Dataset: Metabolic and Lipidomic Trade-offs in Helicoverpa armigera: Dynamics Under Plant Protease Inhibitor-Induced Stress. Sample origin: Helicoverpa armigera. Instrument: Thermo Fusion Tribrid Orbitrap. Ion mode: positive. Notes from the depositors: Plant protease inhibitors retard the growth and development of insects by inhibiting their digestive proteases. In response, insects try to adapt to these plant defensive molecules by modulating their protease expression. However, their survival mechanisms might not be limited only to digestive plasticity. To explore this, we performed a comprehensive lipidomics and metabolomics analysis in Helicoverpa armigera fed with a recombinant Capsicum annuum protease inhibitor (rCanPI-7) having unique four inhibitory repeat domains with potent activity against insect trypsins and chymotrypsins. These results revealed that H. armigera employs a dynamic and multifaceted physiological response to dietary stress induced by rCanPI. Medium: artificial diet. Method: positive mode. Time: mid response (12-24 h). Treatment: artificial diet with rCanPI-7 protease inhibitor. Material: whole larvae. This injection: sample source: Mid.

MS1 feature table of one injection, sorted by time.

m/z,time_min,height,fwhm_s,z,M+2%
536.427,9.78,1.2e5,8,-,-
676.990,9.78,1.2e5,8,-,-
546.418,9.78,1.0e5,21,-,-
453.331,9.81,8.0e5,11,1,-
784.581,9.81,6.6e5,49,1,-
902.130,9.81,6.4e5,17,-,-
677.529,9.81,5.5e5,7,1,-
427.376,9.81,4.5e5,9,1,-
738.537,9.81,3.9e5,11,-,-
566.474,9.81,3.8e5,38,-,-
850.453,9.81,3.7e5,11,-,-
469.326,9.81,3.3e5,19,1,-
613.419,9.81,3.2e5,13,-,-
475.386,9.81,1.6e5,11,-,-
700.515,9.81,1.5e5,11,-,-
278.218,9.81,1.4e5,40,-,-
558.457,9.81,9.8e4,15,-,-
447.344,9.85,1.3e6,11,1,-
475.375,9.85,5.4e5,9,-,-
672.573,9.85,4.0e5,9,1,-
598.501,9.85,3.8e5,9,-,-
597.484,9.85,3.6e5,11,-,-
296.228,9.85,2.7e5,17,-,-
734.528,9.85,2.4e5,15,-,-
655.474,9.85,2.2e5,15,-,-
789.523,9.85,1.8e5,11,2,-
958.728,9.85,1.7e5,13,-,-
619.429,9.85,1.3e5,13,-,-
366.371,9.85,1.1e5,17,-,-
818.505,9.88,1.2e6,13,-,-
857.602,9.88,9.1e5,17,2,-
835.528,9.88,8.9e5,15,1,-
980.719,9.88,5.3e5,13,1,-
1183.274,9.88,4.8e5,11,-,-
1050.760,9.88,4.6e5,13,1,-
857.510,9.88,3.8e5,20,-,-
496.506,9.88,1.8e5,20,-,-
764.554,9.88,1.7e5,13,-,-
555.852,9.88,1.1e5,13,-,-
780.605,9.91,1.1e6,13,1,-
